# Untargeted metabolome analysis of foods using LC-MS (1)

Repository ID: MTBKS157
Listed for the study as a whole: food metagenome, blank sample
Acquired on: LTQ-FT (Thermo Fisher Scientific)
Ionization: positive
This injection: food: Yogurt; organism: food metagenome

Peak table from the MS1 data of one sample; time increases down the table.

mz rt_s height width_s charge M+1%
1002.545 2545 1.9e5 14 2 61
761.061 2545 1.9e5 33 3 126
819.864 2545 1.4e5 48 - -
820.152 2545 9.1e4 48 - -
1049.520 2545 8.5e4 29 - -
937.805 2545 6.6e4 34 - -
830.587 2550 1.8e5 14 - -
819.720 2550 1.3e5 43 - -
350.208 2550 1.0e5 19 - -
888.200 2550 8.6e4 19 - -
743.251 2550 4.9e4 38 - -
743.418 2550 3.7e4 33 - -
650.104 2550 3.6e4 24 - -
958.501 2554 2.2e5 14 - -
958.834 2554 1.7e5 24 - -
661.848 2554 1.2e5 14 - -
904.484 2554 1.2e5 23 - -
843.708 2554 9.6e4 23 - -
843.991 2554 6.3e4 19 - -
402.243 2554 5.0e4 23 - -
920.330 2554 3.9e4 33 - -
678.614 2559 3.0e5 23 - -
407.737 2559 2.2e5 18 - -
678.364 2559 2.0e5 28 2 134
880.749 2559 1.6e5 38 - -
679.115 2559 1.2e5 28 - -
762.230 2559 1.1e5 19 - -
843.559 2559 7.3e4 23 - -
777.158 2559 6.2e4 23 - -
743.083 2559 5.7e4 23 - -
777.412 2559 5.1e4 19 - -
762.631 2564 2.6e5 19 - -
762.829 2564 2.1e5 19 - -
820.009 2564 1.6e5 48 - -
880.603 2564 1.3e5 33 - -
778.416 2564 1.1e5 28 2 96
819.575 2564 9.3e4 43 - -
642.531 2564 4.8e4 14 - -
858.105 2564 4.7e4 69 - -
857.435 2564 3.4e4 19 - -
860.487 2568 2.9e5 14 - -
881.439 2568 1.9e5 28 3 87
735.641 2568 1.1e5 24 2 50
833.097 2568 5.5e4 33 3 179
900.426 2568 5.3e4 19 - -
840.454 2573 2.6e5 19 - -
882.134 2573 1.3e5 38 - -
882.315 2573 1.2e5 59 - -
887.233 2573 9.0e4 29 - -
882.660 2573 4.8e4 33 - -
877.462 2578 3.0e5 14 - -
818.155 2583 2.4e5 24 - -
817.151 2583 2.0e5 24 - -
847.878 2583 1.6e5 19 - -
847.682 2583 1.5e5 19 - -
476.675 2583 1.2e5 19 - -
963.161 2583 1.0e5 26 - -
962.498 2588 3.3e5 28 - -
961.495 2588 2.9e5 36 3 152
962.834 2588 2.1e5 19 - -
938.139 2588 1.4e5 65 - -
938.818 2588 7.0e4 76 - -
460.359 2588 5.7e4 28 - -
845.079 2588 3.9e4 45 - -
804.449 2592 2.4e5 18 2 58
938.489 2592 1.1e5 18 - -
562.070 2592 7.3e4 36 - -
846.055 2592 5.2e4 33 - -
518.460 2592 3.4e4 59 - -
917.497 2597 2.5e5 22 3 188
967.432 2597 8.9e4 28 - -
855.913 2601 3.2e5 17 2 93
512.528 2601 6.3e4 17 - -
748.636 2601 6.2e4 54 - -
1075.595 2605 1.1e5 22 - -
560.318 2605 7.2e4 83 - -
900.985 2605 6.3e4 31 - -
610.565 2605 5.8e4 31 - -
481.132 2605 4.8e4 23 - -
559.447 2605 4.1e4 40 - -
613.693 2605 3.7e4 78 - -
787.439 2609 2.7e5 49 1 46
194.081 2609 1.4e5 21 - -
394.221 2609 6.1e4 40 - -
753.839 2614 2.3e5 18 - -
754.127 2614 2.1e5 13 - -
753.982 2614 1.9e5 15 - -
753.697 2614 1.4e5 23 - -
878.974 2614 1.2e5 15 - -
959.644 2614 1.2e5 28 - -
847.456 2614 9.9e4 21 - -
962.235 2614 9.4e4 61 - -
612.644 2614 8.4e4 106 - -
324.208 2614 4.9e4 157 - -
560.758 2614 3.5e4 36 - -
852.101 2618 2.4e5 26 3 120
836.471 2618 1.3e5 10 - -
668.699 2618 3.3e4 28 - -
791.389 2622 2.1e5 14 1 40
834.440 2622 2.0e5 14 1 31
926.502 2622 8.5e4 23 - -
925.134 2622 6.9e4 23 - -
721.414 2624 2.4e5 14 - -
721.214 2624 2.2e5 14 - -
635.378 2624 1.8e5 19 - -
721.612 2624 1.6e5 14 - -
815.018 2624 1.6e5 15 - -
1016.030 2624 9.2e4 14 - -
721.011 2624 8.2e4 14 - -
857.203 2624 3.6e4 27 - -
814.586 2627 2.1e5 19 - -
814.875 2627 1.9e5 14 - -
814.731 2627 1.7e5 19 - -
860.803 2627 1.2e5 15 - -
814.440 2627 9.2e4 15 - -
815.164 2627 8.9e4 19 - -
771.405 2627 6.0e4 15 - -
700.112 2632 8.5e4 17 - -
699.861 2632 8.1e4 23 - -
1001.517 2637 1.6e5 22 - -
501.259 2637 9.3e4 22 - -
925.486 2637 3.6e4 19 - -
747.087 2641 8.5e4 42 - -
533.502 2645 1.6e5 20 - -
533.859 2645 1.5e5 16 - -
355.868 2645 1.3e5 20 - -
355.679 2645 1.1e5 16 - -
533.930 2645 1.0e5 20 - -
533.432 2645 8.6e4 16 - -
355.916 2645 7.4e4 16 - -
518.778 2645 5.0e4 66 - -
770.149 2649 2.0e5 20 2 53
861.311 2649 1.8e5 16 - -
861.467 2649 1.8e5 37 - -
965.183 2649 1.8e5 16 - -
770.277 2649 1.7e5 24 - -
770.403 2649 1.5e5 29 - -
861.748 2649 1.4e5 16 - -
1124.116 2649 7.8e4 48 - -
839.158 2649 5.0e4 25 - -
975.197 2653 2.5e5 25 - -
770.524 2653 1.4e5 29 - -
753.890 2653 1.2e5 24 - -
750.199 2653 9.1e4 25 - -
754.134 2653 4.8e4 21 - -
518.836 2653 4.5e4 34 - -
996.052 2657 1.4e5 34 - -
920.501 2657 9.8e4 22 - -
519.210 2657 8.8e4 93 - -
946.277 2661 2.5e5 17 - -
784.428 2661 4.3e4 27 - -
1242.173 2666 9.3e4 30 - -
843.448 2666 6.5e4 22 - -
1104.581 2670 2.4e5 56 - -
1106.580 2670 5.8e4 26 - -
568.299 2675 1.3e5 13 - -
552.793 2679 1.7e5 49 2 63
792.922 2679 1.5e5 27 - -
792.669 2684 1.2e5 19 2 87
825.195 2684 1.2e5 29 - -
1105.577 2684 1.1e5 48 - -
824.943 2684 1.0e5 40 2 90
911.464 2684 9.8e4 26 - -
925.133 2684 7.4e4 34 - -
824.693 2684 6.9e4 34 - -
970.844 2684 5.1e4 28 - -
785.914 2688 3.2e5 19 - -
853.202 2688 3.2e5 37 - -
785.664 2688 3.0e5 23 2 74
785.412 2688 1.6e5 19 - -
924.141 2688 9.8e4 32 3 188
925.143 2688 9.4e4 49 - -
792.420 2688 7.8e4 23 - -
964.837 2688 6.7e4 31 - -
545.309 2693 1.6e5 22 - -
970.506 2693 6.6e4 34 - -
819.281 2698 3.2e5 18 - -
854.204 2698 3.0e5 41 - -
818.997 2698 2.9e5 21 - -
910.727 2698 2.9e5 19 2 59
818.852 2698 2.5e5 19 - -
819.712 2702 1.0e5 24 - -
839.573 2702 8.6e4 26 - -
1004.529 2706 1.8e5 40 3 144
918.479 2706 1.7e5 43 - -
1136.882 2706 1.1e5 21 - -
460.242 2706 8.5e4 26 - -
891.224 2709 2.9e5 14 - -
891.475 2709 2.1e5 14 - -
760.625 2709 2.1e5 18 - -
760.425 2709 1.4e5 18 - -
713.874 2709 1.3e5 14 - -
633.854 2709 7.4e4 18 - -
932.246 2712 5.8e4 39 - -
732.392 2716 1.4e5 14 - -
613.815 2716 1.1e5 62 - -
762.507 2716 1.0e5 28 - -
760.149 2727 3.0e5 19 - -
760.905 2727 2.6e5 16 - -
748.634 2727 1.6e5 46 - -
